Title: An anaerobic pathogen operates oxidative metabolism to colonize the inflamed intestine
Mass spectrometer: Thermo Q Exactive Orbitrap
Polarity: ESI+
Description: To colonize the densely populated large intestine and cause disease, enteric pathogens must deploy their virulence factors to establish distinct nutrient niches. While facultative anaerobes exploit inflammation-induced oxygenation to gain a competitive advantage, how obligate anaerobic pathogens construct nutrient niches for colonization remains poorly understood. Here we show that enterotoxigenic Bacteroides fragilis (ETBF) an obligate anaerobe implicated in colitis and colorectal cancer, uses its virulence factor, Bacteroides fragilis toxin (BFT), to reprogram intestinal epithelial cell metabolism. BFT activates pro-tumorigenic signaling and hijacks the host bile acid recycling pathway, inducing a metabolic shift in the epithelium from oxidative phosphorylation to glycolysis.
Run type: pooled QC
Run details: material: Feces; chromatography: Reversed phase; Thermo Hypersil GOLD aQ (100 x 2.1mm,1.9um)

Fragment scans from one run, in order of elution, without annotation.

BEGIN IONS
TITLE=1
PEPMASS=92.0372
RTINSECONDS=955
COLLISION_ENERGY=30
52.019 100
59.931 8
66.021 8
89.002 20
92.037 13
END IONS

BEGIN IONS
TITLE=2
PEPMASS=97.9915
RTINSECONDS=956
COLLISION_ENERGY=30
56.965 100
61.937 14
72.937 17
77.999 35
81.017 15
81.071 64
87.005 23
END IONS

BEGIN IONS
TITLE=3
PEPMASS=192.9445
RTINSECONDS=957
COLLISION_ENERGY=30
95.086 4
105.070 3
107.967 100
109.102 4
137.097 8
151.950 3
161.949 2
175.148 5
END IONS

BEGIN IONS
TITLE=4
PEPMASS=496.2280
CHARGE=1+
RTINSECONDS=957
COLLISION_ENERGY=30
107.967 31
135.929 2
411.186 4
411.250 100
433.233 50
496.228 38
END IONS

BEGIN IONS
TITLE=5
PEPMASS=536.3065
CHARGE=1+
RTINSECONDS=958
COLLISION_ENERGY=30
61.926 26
69.033 40
97.029 27
140.932 28
155.070 37
184.073 100
229.911 26
233.292 26
405.215 32
487.491 31
END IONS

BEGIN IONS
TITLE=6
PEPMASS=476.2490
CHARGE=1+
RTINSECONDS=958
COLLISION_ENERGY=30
212.890 32
246.020 29
283.197 30
476.250 100
END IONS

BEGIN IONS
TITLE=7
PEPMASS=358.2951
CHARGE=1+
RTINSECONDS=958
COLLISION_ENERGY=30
67.227 71
77.529 75
152.223 82
184.326 84
212.592 100
358.292 94
END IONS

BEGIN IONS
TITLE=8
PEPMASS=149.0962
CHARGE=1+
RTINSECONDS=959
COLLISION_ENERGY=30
79.054 55
149.097 100
END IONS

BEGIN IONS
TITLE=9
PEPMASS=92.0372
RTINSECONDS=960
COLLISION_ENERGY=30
52.019 100
65.026 11
89.003 25
92.038 19
END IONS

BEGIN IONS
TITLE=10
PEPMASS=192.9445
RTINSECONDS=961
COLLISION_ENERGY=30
90.974 2
93.069 2
95.086 3
107.967 100
133.101 4
137.096 8
151.950 3
169.801 2
175.149 4
END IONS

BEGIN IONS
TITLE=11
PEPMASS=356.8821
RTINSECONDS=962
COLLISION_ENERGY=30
52.307 4
60.495 3
71.530 4
86.225 4
98.510 4
107.967 100
113.536 4
END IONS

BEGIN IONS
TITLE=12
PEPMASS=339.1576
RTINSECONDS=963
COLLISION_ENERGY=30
53.046 1
226.165 2
339.158 100
END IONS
